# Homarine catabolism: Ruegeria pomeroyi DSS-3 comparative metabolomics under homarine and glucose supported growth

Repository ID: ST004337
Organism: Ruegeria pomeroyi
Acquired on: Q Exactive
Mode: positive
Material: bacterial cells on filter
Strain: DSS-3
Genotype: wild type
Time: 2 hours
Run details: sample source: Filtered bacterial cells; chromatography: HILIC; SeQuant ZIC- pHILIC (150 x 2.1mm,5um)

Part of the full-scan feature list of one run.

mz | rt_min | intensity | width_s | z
169.0971 | 3.25 | 2.3e4 | 12 | -
262.1436 | 3.25 | 2.2e4 | 62 | -
244.1181 | 3.25 | 2.1e4 | 20 | -
250.0933 | 3.25 | 1.9e4 | 9 | -
170.1287 | 3.25 | 1.9e4 | 17 | -
105.0681 | 3.25 | 1.7e4 | 48 | -
168.0690 | 3.26 | 3.6e4 | 8 | -
117.1024 | 3.26 | 3.0e4 | 7 | -
394.3525 | 3.31 | 1.8e4 | 82 | -
139.0502 | 3.38 | 4.8e4 | 37 | -
211.1076 | 3.41 | 1.7e4 | 40 | -
61.0404 | 3.42 | 1.6e5 | 18 | -
111.0807 | 3.44 | 1.9e4 | 22 | -
151.1230 | 3.49 | 2.1e4 | 64 | -
154.0770 | 3.50 | 9.5e4 | 16 | -
97.0844 | 3.50 | 2.5e4 | 28 | -
168.0655 | 3.52 | 6.1e4 | 19 | -
170.0779 | 3.52 | 6.0e4 | 16 | -
295.2098 | 3.52 | 1.7e4 | 155 | -
152.0674 | 3.53 | 4.5e4 | 19 | -
170.1002 | 3.53 | 3.5e4 | 34 | -
125.0791 | 3.53 | 3.1e4 | 18 | -
227.2004 | 3.53 | 1.8e4 | 126 | -
209.1536 | 3.53 | 1.7e4 | 77 | -
183.1015 | 3.53 | 1.7e4 | 169 | -
86.0606 | 3.55 | 1.9e5 | 64 | -
150.0549 | 3.55 | 3.8e4 | 18 | -
154.0498 | 3.56 | 4.4e4 | 28 | -
150.1125 | 3.56 | 1.9e4 | 19 | -
172.0907 | 3.60 | 1.1e5 | 20 | -
154.0801 | 3.60 | 7.7e4 | 20 | -
231.9853 | 3.60 | 3.1e4 | 25 | -
872.3312 | 3.60 | 1.6e4 | 42 | -
127.0727 | 3.61 | 6.6e4 | 12 | -
133.0635 | 3.61 | 2.3e4 | 36 | -
137.0822 | 3.61 | 2.1e4 | 7 | -
168.1132 | 3.61 | 1.6e4 | 21 | -
153.0661 | 3.63 | 2.4e4 | 17 | -
154.0974 | 3.63 | 2.1e4 | 9 | -
173.1000 | 3.69 | 4.4e4 | 12 | -
